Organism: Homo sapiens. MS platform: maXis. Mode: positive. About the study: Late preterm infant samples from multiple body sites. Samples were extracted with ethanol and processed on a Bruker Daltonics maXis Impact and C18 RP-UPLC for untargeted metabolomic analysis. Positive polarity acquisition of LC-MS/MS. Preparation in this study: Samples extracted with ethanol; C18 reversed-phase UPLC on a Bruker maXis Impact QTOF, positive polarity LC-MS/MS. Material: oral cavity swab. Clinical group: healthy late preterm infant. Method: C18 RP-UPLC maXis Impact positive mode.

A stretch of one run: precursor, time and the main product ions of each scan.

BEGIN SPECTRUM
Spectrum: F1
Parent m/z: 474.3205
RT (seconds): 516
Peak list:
89.0607=10
133.0854=11
144.0782=6
149.1301=6
233.0838=5
309.2796=29
337.1049=9
377.2151=6
471.3128=19
471.3617=10
471.8135=7
472.3114=5
472.3741=7
474.3203=100
END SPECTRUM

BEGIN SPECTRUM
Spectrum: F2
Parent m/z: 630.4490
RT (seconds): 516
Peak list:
87.0453=13
117.0918=100
157.1225=18
175.1345=56
233.1774=24
313.2022=27
331.2133=21
371.2429=18
389.2527=41
447.2952=32
505.3365=30
563.3783=29
621.4273=30
627.4478=17
END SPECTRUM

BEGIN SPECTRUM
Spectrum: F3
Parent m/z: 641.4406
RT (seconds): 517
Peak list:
117.0913=3
133.0857=1
175.1342=2
186.1258=2
313.2017=2
325.2017=11
337.1078=8
389.2535=2
447.2950=2
505.3368=2
563.3796=2
621.4183=2
639.4343=2
641.4390=100
END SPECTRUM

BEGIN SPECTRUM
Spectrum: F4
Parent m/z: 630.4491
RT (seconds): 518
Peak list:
115.0748=27
117.0918=100
157.1059=28
157.1228=28
175.1340=79
233.1760=26
313.2015=35
331.2109=33
389.2519=54
447.2954=60
505.3388=56
563.3784=42
621.4186=51
627.4468=25
END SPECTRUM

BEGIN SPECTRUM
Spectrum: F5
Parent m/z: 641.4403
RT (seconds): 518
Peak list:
117.0928=3
175.1342=2
325.2003=11
326.2012=2
331.2101=3
337.1066=8
338.1089=2
389.2520=2
447.2932=3
563.3741=2
621.4181=2
638.4305=2
639.4528=2
641.4400=100
END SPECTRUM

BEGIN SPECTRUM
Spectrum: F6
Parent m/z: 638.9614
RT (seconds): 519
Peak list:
117.0918=38
175.1334=29
313.2011=18
325.2008=100
326.2045=21
337.1093=60
389.2559=26
447.2939=25
505.3377=21
563.3802=25
621.4191=17
635.4229=19
636.4320=18
637.3968=44
END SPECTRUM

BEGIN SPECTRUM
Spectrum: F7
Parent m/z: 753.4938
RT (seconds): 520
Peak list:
184.0747=5
279.0614=2
323.0888=9
339.2530=2
357.2636=3
367.1166=5
383.2806=2
401.2901=11
402.2929=2
445.3152=5
749.5418=16
750.5463=59
751.5494=17
753.4947=100
END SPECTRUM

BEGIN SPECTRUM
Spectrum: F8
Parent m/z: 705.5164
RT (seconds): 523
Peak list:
133.0855=3
141.1646=3
184.0758=12
323.0906=5
357.2637=7
365.1381=53
366.1421=10
401.2891=7
687.4824=11
688.4826=4
703.4377=7
703.5072=4
703.9419=4
705.5179=100
END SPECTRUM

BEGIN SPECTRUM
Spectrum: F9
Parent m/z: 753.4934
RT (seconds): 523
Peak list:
184.0758=6
279.0612=1
323.0896=7
339.2533=2
357.2652=5
367.1148=4
401.2918=11
402.2954=3
445.3186=3
446.3172=2
463.2483=2
750.5412=3
751.5289=3
753.4942=100
END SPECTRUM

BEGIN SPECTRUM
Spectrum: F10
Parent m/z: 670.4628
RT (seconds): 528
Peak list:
117.0934=4
175.1341=3
186.1255=2
325.2010=5
365.1399=6
366.1442=2
389.2525=3
447.2990=2
505.3421=3
563.3781=2
667.4486=6
667.5163=5
668.5161=3
670.4623=100
END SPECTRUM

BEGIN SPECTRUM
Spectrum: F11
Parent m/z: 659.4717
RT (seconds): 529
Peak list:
115.0765=26
117.0934=100
157.1049=17
157.1241=22
175.1339=57
233.1762=21
313.2006=28
331.2093=25
371.2464=19
389.2562=61
447.2961=50
505.3385=49
563.3792=43
621.4244=36
END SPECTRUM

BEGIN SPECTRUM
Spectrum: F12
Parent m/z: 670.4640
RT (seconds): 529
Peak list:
117.0922=4
175.1357=3
186.1266=2
233.1783=3
325.2018=2
365.1405=4
389.2532=2
407.2077=2
447.2966=3
505.3398=3
621.4279=2
667.4532=3
667.5200=3
670.4651=100
END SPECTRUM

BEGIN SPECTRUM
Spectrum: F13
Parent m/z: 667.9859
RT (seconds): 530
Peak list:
117.0926=17
175.1361=11
233.1756=7
279.0635=8
313.2385=8
325.2035=10
357.2649=19
365.1384=15
366.1443=7
389.2564=10
447.2976=13
505.3394=9
665.4427=100
666.4474=38
END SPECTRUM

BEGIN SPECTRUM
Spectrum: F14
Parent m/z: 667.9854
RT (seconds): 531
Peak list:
117.0925=16
175.1362=14
233.1795=8
313.2394=9
325.2020=11
357.2662=23
365.1388=15
389.2562=11
393.2061=6
407.2103=7
447.2990=14
505.3405=8
665.4432=100
666.4469=39
END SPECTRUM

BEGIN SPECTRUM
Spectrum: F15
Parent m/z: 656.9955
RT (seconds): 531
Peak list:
108.0865=28
115.0767=58
117.0926=100
157.1234=22
175.1342=80
233.1774=54
313.2024=27
331.2100=29
389.2561=64
447.2969=60
505.3413=59
563.3808=47
621.4235=44
655.4807=25
END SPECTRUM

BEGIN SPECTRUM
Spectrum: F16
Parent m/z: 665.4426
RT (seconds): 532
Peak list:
117.0922=14
175.1361=5
279.0628=7
313.2412=6
325.2032=6
357.2657=13
365.1414=15
389.2582=10
401.2884=5
437.2327=7
447.2974=9
505.3441=8
663.4575=9
665.4431=100
END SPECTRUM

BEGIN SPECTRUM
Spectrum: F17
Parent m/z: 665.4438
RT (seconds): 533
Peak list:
115.0776=7
117.0925=10
175.1350=7
279.0665=5
313.2394=7
325.2027=8
357.2663=19
358.2712=4
365.1400=13
393.2039=4
401.2952=4
447.3001=7
663.4647=11
665.4416=100
END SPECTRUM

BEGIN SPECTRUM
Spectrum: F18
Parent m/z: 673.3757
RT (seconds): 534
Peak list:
337.1070=4
365.1388=5
407.2071=18
408.2098=5
487.1729=2
543.2352=2
617.3139=3
669.4566=4
669.9578=32
670.4640=100
670.9642=77
671.4664=31
673.3761=36
END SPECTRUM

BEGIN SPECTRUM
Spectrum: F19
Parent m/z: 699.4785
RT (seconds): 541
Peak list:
117.0915=4
175.1338=4
184.0733=6
186.1238=2
233.1753=2
313.1963=2
331.2087=2
389.2504=3
447.2953=3
505.3347=3
563.3784=3
621.4185=3
679.4540=2
699.4772=100
END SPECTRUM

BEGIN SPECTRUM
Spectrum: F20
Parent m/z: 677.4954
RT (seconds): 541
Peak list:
87.0454=4
99.0809=3
108.0856=6
115.0759=3
117.0912=9
137.1070=3
157.1215=4
175.1334=7
233.1743=4
337.1051=44
338.1096=7
365.1357=100
366.1389=17
END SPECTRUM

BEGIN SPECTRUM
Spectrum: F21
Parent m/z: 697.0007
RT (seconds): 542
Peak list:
117.0917=100
157.1040=37
157.1225=30
175.1334=72
186.1250=33
233.1748=31
331.2104=26
389.2509=46
447.2932=54
505.3377=63
563.3749=57
621.4190=37
679.4591=40
695.4637=36
END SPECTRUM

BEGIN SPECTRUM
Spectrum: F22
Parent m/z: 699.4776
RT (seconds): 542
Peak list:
117.0908=4
175.1340=3
184.0736=4
186.1242=2
233.1744=2
313.1987=2
331.2108=1
389.2540=4
447.2923=4
505.3351=3
563.3767=2
621.4139=2
679.4597=2
699.4778=100
END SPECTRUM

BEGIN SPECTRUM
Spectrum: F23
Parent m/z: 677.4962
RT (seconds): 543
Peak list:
87.0448=5
99.0800=3
108.0862=6
115.0755=5
117.0914=11
137.1067=2
157.1239=5
175.1332=9
233.1743=4
337.1052=49
338.1076=9
365.1365=100
366.1401=20
367.1453=3
END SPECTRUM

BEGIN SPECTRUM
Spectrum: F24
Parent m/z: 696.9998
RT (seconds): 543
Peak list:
115.0763=35
117.0909=100
157.1038=48
175.1332=82
186.1245=56
233.1749=55
389.2527=75
447.2950=91
505.3383=68
563.3780=55
621.4197=53
679.4644=45
693.4578=38
694.4644=45
END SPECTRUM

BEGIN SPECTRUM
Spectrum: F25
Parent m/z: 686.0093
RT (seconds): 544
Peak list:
115.0750=54
117.0912=100
157.1042=18
157.1230=23
175.1328=60
233.1750=37
313.1982=22
331.2089=35
389.2523=55
447.2918=63
505.3330=51
563.3760=38
621.4160=34
679.4579=35
END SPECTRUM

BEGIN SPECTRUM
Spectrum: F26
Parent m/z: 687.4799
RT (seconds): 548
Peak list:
97.0646=18
99.0815=19
115.0758=100
117.0916=31
173.1181=20
185.1172=19
231.1606=17
311.1822=23
387.2359=27
445.2747=26
503.3199=30
684.4525=38
684.9529=26
685.4675=24
END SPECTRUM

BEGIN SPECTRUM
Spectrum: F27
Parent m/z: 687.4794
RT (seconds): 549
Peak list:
97.0651=9
115.0753=61
117.0916=16
156.0945=11
185.1176=11
231.1577=9
387.2349=21
389.2473=11
445.2740=21
503.3176=10
684.4526=100
684.9556=89
685.4574=41
685.9675=10
END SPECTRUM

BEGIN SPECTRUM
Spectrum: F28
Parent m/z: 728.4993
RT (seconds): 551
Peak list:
117.0915=5
175.1320=4
184.0742=4
186.1244=3
389.2531=4
447.2929=4
505.3334=3
724.9684=13
725.4813=13
725.8304=6
725.9672=3
726.1674=8
726.4955=3
728.4994=100
END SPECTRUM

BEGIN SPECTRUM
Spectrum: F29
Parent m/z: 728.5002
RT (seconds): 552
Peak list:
117.0911=4
175.1342=3
389.2501=4
447.2937=4
505.3368=4
563.3757=3
621.4202=3
679.4576=3
724.9701=7
725.4916=8
725.8352=5
726.1702=3
726.5041=3
728.4992=100
END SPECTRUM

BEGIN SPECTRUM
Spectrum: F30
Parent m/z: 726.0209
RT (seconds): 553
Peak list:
117.0908=33
157.1037=19
175.1333=31
186.1248=23
233.1757=22
389.2504=30
447.2921=29
505.3366=28
563.3773=30
621.4195=19
679.4572=22
723.3959=18
723.4797=43
724.4695=100
END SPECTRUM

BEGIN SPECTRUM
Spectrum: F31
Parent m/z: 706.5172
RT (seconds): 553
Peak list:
87.0438=11
99.0817=10
108.0857=17
115.0754=12
117.0909=25
157.1228=10
175.1343=18
184.0730=29
233.1745=13
365.1367=100
366.1402=20
702.9542=22
703.4581=16
703.5293=8
END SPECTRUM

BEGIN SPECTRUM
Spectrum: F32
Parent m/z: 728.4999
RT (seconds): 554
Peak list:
117.0915=3
175.1337=3
186.1246=3
389.2498=4
447.2929=4
505.3346=4
563.3773=3
621.4196=2
679.4602=2
724.9702=3
725.4923=4
725.8329=4
726.1685=3
728.4997=100
END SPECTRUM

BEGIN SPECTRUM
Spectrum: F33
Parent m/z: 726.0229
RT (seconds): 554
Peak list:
117.0909=78
175.1337=74
186.1247=40
233.1753=33
389.2531=60
447.2915=57
505.3341=54
563.3759=43
621.4178=45
679.4614=34
723.3953=44
723.4811=58
724.4032=29
724.4720=100
END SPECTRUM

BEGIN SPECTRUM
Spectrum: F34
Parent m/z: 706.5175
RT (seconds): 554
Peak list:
87.0438=12
99.0803=14
108.0868=22
115.0756=16
117.0916=31
137.1066=8
157.1225=14
175.1335=29
184.0734=26
233.1763=11
365.1361=100
366.1394=17
702.9600=15
703.4579=12
END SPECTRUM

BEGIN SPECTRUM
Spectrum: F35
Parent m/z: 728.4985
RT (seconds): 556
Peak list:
117.0913=4
175.1326=4
186.1245=2
331.2108=2
389.2504=4
447.2943=5
505.3319=4
563.3760=3
621.4191=2
679.4614=2
725.4982=4
725.8314=4
726.1688=3
728.4987=100
END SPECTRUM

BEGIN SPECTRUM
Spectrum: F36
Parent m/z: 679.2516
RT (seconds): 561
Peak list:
337.1049=45
338.1103=10
365.1364=100
366.1394=22
367.1395=3
END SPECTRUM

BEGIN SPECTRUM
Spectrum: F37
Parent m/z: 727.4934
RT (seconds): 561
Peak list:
115.0760=6
117.0912=3
175.1356=5
337.1036=3
447.2903=6
467.3104=3
505.3383=4
621.4225=4
724.3994=10
724.4802=8
725.4037=3
725.4992=37
725.8345=40
727.4922=100
END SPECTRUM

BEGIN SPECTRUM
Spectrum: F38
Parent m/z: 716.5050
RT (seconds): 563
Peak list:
115.0760=9
117.0912=6
175.1335=4
184.0735=5
387.2365=3
438.2881=6
447.2928=6
563.3752=4
577.5209=4
690.4703=5
713.4758=100
713.9777=85
714.4808=44
714.9781=11
END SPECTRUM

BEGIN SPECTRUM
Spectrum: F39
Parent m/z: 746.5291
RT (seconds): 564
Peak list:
117.0911=66
157.1221=22
175.1332=51
184.0739=100
186.1247=16
233.1753=35
313.2011=17
389.2517=40
447.2922=39
505.3359=32
563.3789=30
621.4188=22
679.4641=23
737.5057=17
END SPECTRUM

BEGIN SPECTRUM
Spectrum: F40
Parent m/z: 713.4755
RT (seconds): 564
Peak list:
87.0451=7
99.0821=4
108.0866=5
117.0917=11
137.1072=6
157.1211=6
175.1346=8
233.1739=4
389.2492=5
447.2941=6
505.3372=6
621.4171=6
679.4622=5
713.4754=100
END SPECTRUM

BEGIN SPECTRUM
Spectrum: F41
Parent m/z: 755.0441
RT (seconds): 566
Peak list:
115.0756=35
117.0912=95
157.1045=43
175.1331=77
184.0741=100
186.1249=53
233.1750=55
389.2509=72
447.2914=83
505.3351=95
563.3751=70
621.4178=69
679.4594=53
737.5032=50
END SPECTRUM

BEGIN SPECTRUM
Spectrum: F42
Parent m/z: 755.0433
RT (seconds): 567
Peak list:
117.0917=97
157.1037=51
175.1332=82
184.0732=76
186.1251=45
233.1738=57
331.2096=38
389.2501=86
447.2928=100
505.3348=93
563.3773=70
621.4183=74
679.4616=62
737.5020=39
END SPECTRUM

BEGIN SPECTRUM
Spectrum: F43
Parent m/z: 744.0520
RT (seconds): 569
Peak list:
115.0757=87
117.0913=96
157.1217=43
175.1330=72
184.0739=100
233.1755=44
387.2369=31
389.2515=71
447.2932=86
505.3358=64
563.3777=54
621.4223=48
679.4614=48
737.5010=36
END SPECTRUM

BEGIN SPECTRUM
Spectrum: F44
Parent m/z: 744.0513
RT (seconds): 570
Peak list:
99.0809=29
115.0758=75
117.0913=64
175.1336=42
184.0740=100
387.2381=29
389.2486=37
445.2764=25
447.2930=48
505.3342=46
563.3782=29
621.4221=30
679.4593=28
742.4960=74
END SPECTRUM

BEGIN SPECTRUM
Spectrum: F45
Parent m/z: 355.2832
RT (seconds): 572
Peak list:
214.8767=6
353.2202=5
355.2826=100
END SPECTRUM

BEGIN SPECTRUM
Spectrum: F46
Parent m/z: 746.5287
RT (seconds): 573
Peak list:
115.0757=12
117.0915=6
184.0736=69
387.2337=7
445.2764=8
603.5353=10
604.5411=6
605.5502=6
606.5545=5
742.4913=10
742.9988=100
743.5008=72
743.9984=26
744.5052=12
END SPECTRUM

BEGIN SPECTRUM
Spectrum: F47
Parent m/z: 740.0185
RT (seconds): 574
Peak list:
87.0440=80
99.0811=30
115.0763=33
117.0915=47
157.1219=29
175.1329=28
184.0736=100
203.1278=33
233.1758=34
417.2493=36
603.5328=39
621.4191=30
737.5028=52
738.4993=26
END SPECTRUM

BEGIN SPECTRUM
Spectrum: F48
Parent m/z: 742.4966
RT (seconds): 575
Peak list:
87.0443=5
99.0796=2
115.0763=2
157.1214=3
184.0741=21
417.2439=3
447.2941=3
603.5355=4
605.5515=3
621.4173=3
719.4894=4
719.9977=2
737.4987=2
742.4968=100
END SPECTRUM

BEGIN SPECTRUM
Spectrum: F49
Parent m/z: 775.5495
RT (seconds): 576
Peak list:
115.0748=37
117.0915=100
157.1043=33
157.1224=34
175.1340=71
184.0732=58
186.1246=36
233.1757=53
389.2506=50
447.2917=83
505.3350=56
563.3746=48
621.4177=49
679.4580=39
END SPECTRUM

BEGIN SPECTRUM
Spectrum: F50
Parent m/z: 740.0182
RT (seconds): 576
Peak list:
87.0441=53
115.0755=29
117.0917=37
157.1234=26
175.1326=31
184.0735=100
200.1223=27
563.3768=26
603.5404=33
621.4180=25
679.4670=26
719.4916=32
737.5026=41
738.4942=29
END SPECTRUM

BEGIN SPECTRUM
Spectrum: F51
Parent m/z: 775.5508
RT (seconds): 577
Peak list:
115.0754=40
117.0911=100
157.1223=34
175.1332=82
184.0729=32
186.1239=31
233.1753=45
389.2516=64
447.2932=87
505.3356=66
563.3775=52
621.4181=52
679.4611=45
737.5034=37
END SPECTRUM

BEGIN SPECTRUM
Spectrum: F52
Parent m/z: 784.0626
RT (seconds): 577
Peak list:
117.0916=55
157.1045=23
157.1220=22
175.1329=49
184.0736=100
186.1248=29
233.1758=28
389.2507=38
447.2917=46
505.3334=45
563.3796=37
621.4196=38
679.4595=30
737.5011=28
END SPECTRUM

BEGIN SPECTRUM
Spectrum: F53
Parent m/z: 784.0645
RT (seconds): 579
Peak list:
117.0912=72
157.1048=29
157.1208=28
175.1334=58
184.0738=100
186.1235=33
233.1760=32
389.2513=46
447.2935=60
505.3352=59
563.3770=46
621.4191=55
679.4589=43
737.5013=28
END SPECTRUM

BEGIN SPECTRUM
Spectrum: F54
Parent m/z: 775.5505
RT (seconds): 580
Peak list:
99.0808=34
115.0753=57
117.0913=100
157.1042=37
157.1223=45
175.1333=92
233.1758=41
389.2513=74
447.2926=87
505.3353=78
563.3776=65
621.4193=56
679.4594=51
737.5003=36
END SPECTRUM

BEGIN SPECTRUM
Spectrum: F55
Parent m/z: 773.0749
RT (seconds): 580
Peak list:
99.0810=32
115.0760=61
117.0912=100
157.1218=52
175.1329=89
184.0744=34
233.1748=48
389.2503=76
447.2932=96
505.3350=82
563.3776=66
621.4176=65
679.4615=52
737.5008=41
END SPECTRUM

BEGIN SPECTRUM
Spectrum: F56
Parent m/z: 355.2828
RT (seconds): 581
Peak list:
115.9733=5
149.0583=6
355.2834=100
END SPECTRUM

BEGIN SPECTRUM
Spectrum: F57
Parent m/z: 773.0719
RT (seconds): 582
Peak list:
115.0756=76
117.0910=100
157.1224=42
175.1333=84
184.0747=35
233.1740=43
389.2518=78
447.2928=80
505.3353=65
563.3770=64
621.4203=58
679.4587=52
737.5014=47
771.5175=89
END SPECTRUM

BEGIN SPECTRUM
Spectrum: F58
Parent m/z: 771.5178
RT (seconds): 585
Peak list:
87.0448=7
115.0760=12
117.0920=9
175.1335=7
184.0733=12
233.1760=5
389.2497=6
445.2763=5
447.2929=7
505.3344=5
563.3764=6
621.4213=7
679.4618=7
771.5179=100
END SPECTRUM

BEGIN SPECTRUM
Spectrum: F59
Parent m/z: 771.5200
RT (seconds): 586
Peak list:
87.0448=8
115.0761=5
117.0919=4
175.1336=3
184.0743=12
200.1217=3
417.2480=3
447.2926=3
505.3399=5
533.3301=3
621.4194=4
737.5053=3
748.5099=3
771.5170=100
END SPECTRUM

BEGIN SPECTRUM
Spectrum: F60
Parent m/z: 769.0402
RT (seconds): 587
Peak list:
87.0444=63
99.0814=44
115.0777=35
117.0916=53
157.1240=58
175.1346=31
184.0744=100
200.1210=26
337.1058=39
475.2816=30
621.4191=34
679.4631=32
737.4969=27
767.5074=53
END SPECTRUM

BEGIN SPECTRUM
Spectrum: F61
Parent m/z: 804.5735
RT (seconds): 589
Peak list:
115.0754=31
117.0912=83
157.1223=45
175.1332=76
233.1745=44
389.2521=56
447.2936=68
505.3359=58
563.3771=52
621.4177=48
679.4598=45
737.5010=39
795.5458=34
802.8894=100
END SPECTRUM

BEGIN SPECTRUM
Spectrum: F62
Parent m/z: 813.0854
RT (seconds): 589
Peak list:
117.0914=96
157.1030=37
157.1221=43
175.1329=95
186.1242=71
233.1749=57
389.2507=79
447.2920=100
505.3369=95
563.3767=91
621.4189=68
679.4591=61
737.5009=53
795.5416=41
END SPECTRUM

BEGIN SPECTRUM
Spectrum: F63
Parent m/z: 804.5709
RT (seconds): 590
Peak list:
115.0760=43
117.0911=100
157.1042=35
157.1217=38
175.1337=88
233.1754=47
389.2510=71
447.2924=81
505.3355=69
563.3766=67
621.4183=59
679.4617=57
737.5024=49
802.8890=59
END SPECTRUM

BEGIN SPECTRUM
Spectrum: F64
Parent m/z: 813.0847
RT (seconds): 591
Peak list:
117.0913=90
157.1040=38
157.1220=41
175.1331=85
186.1245=63
233.1749=55
389.2514=76
447.2934=100
505.3349=98
563.3768=79
621.4180=85
679.4606=71
737.5029=59
795.5430=46
END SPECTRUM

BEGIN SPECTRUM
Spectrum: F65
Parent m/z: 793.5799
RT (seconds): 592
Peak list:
87.0443=38
99.0807=29
108.0864=73
115.0757=58
117.0912=100
137.1069=36
157.1221=48
166.1281=19
175.1332=95
233.1749=39
309.2284=10
367.2713=12
425.3150=9
467.3120=11
END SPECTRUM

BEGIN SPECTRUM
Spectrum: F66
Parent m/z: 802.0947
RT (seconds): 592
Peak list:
115.0756=50
117.0913=100
157.1222=41
175.1334=89
186.1247=34
233.1753=45
389.2520=72
447.2929=82
505.3347=77
563.3762=66
621.4174=62
679.4606=56
737.5026=46
795.5455=36
END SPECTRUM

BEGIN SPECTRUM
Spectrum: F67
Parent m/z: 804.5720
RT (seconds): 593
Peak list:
115.0754=51
117.0911=100
157.1221=47
175.1331=84
233.1754=48
389.2510=65
447.2933=86
505.3350=81
563.3781=64
621.4176=64
679.4604=57
737.5026=44
795.5441=36
802.8889=46
END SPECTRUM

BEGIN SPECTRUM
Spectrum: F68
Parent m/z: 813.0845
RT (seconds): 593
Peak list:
115.0755=49
117.0913=90
157.1040=45
175.1333=80
186.1247=53
233.1758=52
389.2513=72
447.2924=98
505.3337=100
563.3762=87
621.4180=89
679.4606=83
737.5024=70
795.5440=40
END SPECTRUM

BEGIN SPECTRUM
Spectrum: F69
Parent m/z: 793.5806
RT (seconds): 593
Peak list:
87.0444=43
99.0804=32
108.0865=77
115.0759=56
117.0915=100
137.1079=30
157.1223=52
166.1280=22
175.1335=85
195.1504=12
233.1753=40
291.2161=15
309.2274=11
367.2713=16
END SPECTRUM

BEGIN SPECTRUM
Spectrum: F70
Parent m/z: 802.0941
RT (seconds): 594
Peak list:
115.0757=44
117.0914=74
157.1223=31
175.1336=54
233.1750=32
389.2510=50
447.2919=63
505.3354=56
563.3770=50
621.4184=49
679.4597=44
737.5045=38
795.5457=28
800.5403=100
END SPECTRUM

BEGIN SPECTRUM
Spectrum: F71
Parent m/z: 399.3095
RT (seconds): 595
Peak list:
105.0338=4
379.3199=4
396.4562=13
397.3060=3
397.4574=3
399.3089=100
END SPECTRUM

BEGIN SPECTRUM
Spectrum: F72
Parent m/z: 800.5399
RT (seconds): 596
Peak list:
87.0437=9
115.0756=12
117.0910=22
157.1224=14
175.1336=19
233.1758=12
389.2515=16
447.2935=18
505.3335=15
563.3754=14
621.4186=15
679.4608=13
737.5024=11
800.5387=100
END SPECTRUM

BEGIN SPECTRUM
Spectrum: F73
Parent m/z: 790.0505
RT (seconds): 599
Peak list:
87.0444=68
99.0811=48
108.0865=63
115.0756=61
117.0913=100
137.1075=39
157.1236=56
166.1287=39
175.1339=90
184.0732=95
186.1257=33
233.1763=45
445.2350=32
447.2925=33
END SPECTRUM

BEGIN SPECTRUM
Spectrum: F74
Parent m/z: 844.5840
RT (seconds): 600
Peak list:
117.0911=5
157.1207=3
175.1329=6
186.1253=5
389.2511=5
447.2914=7
505.3344=5
563.3767=7
621.4189=6
679.4595=6
737.5003=5
841.5802=3
841.9214=4
844.5838=100
END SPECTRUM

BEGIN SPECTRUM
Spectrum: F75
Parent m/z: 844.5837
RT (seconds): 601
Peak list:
117.0913=5
157.1056=3
157.1207=3
175.1336=5
186.1247=5
389.2512=5
447.2939=7
505.3341=6
563.3769=6
621.4167=6
679.4611=5
737.5023=4
795.5414=3
844.5842=100
END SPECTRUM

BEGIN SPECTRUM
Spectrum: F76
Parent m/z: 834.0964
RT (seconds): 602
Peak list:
115.0753=53
117.0911=100
157.1228=70
175.1331=92
186.1246=36
233.1755=62
389.2512=64
447.2924=80
505.3352=79
563.3784=75
621.4174=61
679.4584=55
737.5020=48
795.5422=36
END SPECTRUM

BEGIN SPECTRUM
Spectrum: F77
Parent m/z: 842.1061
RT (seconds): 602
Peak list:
99.0801=50
117.0910=100
157.1224=59
175.1330=92
186.1247=67
233.1747=52
389.2516=86
447.2949=98
505.3368=98
563.3768=95
621.4185=93
679.4606=88
737.5034=80
795.5455=47
END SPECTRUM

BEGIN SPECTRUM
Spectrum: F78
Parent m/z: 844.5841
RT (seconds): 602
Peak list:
117.0915=5
157.1216=3
175.1336=4
186.1244=3
233.1747=3
389.2513=5
447.2924=7
505.3346=6
563.3762=6
621.4191=6
679.4587=5
737.5019=5
795.5435=4
844.5839=100
END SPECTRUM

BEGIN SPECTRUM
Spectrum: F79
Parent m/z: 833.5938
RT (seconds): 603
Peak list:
115.0753=51
117.0913=100
157.1053=32
157.1220=47
175.1332=85
186.1243=32
233.1758=51
389.2511=65
447.2929=69
505.3353=68
563.3770=53
621.4171=57
679.4603=51
737.5038=48
END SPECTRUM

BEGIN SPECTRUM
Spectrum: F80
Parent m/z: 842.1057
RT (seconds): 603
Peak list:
115.0754=37
117.0911=100
157.1223=43
175.1329=93
186.1247=53
233.1748=53
389.2515=65
447.2937=89
505.3348=87
563.3772=94
621.4198=90
679.4612=84
737.5046=73
795.5447=50
END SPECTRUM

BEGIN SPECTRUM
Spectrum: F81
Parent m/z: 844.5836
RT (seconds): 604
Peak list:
117.0913=5
157.1046=3
175.1334=4
186.1243=4
233.1753=3
389.2515=5
447.2933=6
505.3364=6
563.3774=6
621.4185=6
679.4608=6
737.5044=5
795.5448=3
844.5836=100
END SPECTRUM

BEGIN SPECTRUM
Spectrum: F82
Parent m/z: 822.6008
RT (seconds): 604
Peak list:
87.0437=27
99.0806=28
108.0863=71
115.0758=51
117.0912=100
137.1069=32
157.1228=47
166.1282=16
175.1331=85
176.1363=11
204.1553=11
233.1750=45
291.2167=14
367.2696=11
END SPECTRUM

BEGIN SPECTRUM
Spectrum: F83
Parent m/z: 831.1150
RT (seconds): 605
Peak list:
115.0754=46
117.0911=100
157.1045=32
157.1220=46
175.1330=86
233.1754=51
389.2517=60
447.2923=80
505.3354=64
563.3770=61
621.4187=57
679.4603=52
737.5026=43
829.5598=52
END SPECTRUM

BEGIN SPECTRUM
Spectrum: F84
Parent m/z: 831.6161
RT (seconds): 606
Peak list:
115.0757=44
117.0910=100
157.1220=35
175.1331=72
233.1747=43
389.2521=61
447.2931=67
505.3339=62
563.3760=55
621.4176=52
679.4591=55
737.5030=45
829.5611=83
830.0616=81
END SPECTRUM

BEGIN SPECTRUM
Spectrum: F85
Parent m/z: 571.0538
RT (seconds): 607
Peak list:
155.0799=7
174.0728=16
175.0713=7
203.0944=11
209.0330=8
232.1146=11
249.0625=11
261.1079=7
337.1022=10
365.1418=8
447.2923=9
505.3352=7
563.3786=8
571.0547=100
END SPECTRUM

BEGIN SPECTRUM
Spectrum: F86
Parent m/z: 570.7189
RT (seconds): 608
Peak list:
155.0812=7
174.0728=16
203.0934=8
204.0942=7
209.0305=6
247.0477=11
249.0655=8
307.1065=8
337.1030=6
365.1450=13
447.2910=5
481.2306=6
505.3291=6
570.7212=100
END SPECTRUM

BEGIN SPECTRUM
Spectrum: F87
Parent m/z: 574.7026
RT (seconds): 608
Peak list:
174.0734=47
232.1170=36
247.0492=30
249.0584=36
261.1141=46
307.1034=42
337.1055=93
365.1380=65
481.2316=25
505.3361=40
563.3809=31
571.0516=34
571.3915=100
571.7235=52
END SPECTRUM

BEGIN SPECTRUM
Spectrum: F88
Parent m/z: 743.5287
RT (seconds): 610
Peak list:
117.0916=100
175.1337=51
184.0729=51
389.2486=61
409.2706=66
438.2934=61
447.2902=92
467.3114=71
496.3267=90
505.3351=85
554.3696=74
621.4163=62
679.4617=55
737.5026=95
END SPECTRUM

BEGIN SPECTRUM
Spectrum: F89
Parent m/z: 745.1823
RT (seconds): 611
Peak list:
117.0913=10
175.1338=7
184.0722=8
389.2504=9
409.2671=8
438.2864=13
447.2918=9
467.3096=14
496.3320=9
525.3520=8
621.4144=9
679.4639=9
737.5014=12
745.1824=100
END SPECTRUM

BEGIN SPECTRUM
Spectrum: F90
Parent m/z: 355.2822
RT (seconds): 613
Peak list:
149.0575=3
355.2815=100
END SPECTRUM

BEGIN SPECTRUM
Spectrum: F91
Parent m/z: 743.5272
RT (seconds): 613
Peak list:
117.0914=83
175.1338=87
380.2479=67
409.2668=77
438.2899=66
447.2901=95
467.3117=68
496.3282=75
505.3314=100
525.3544=59
563.3782=68
621.4146=76
679.4625=68
737.4977=92
END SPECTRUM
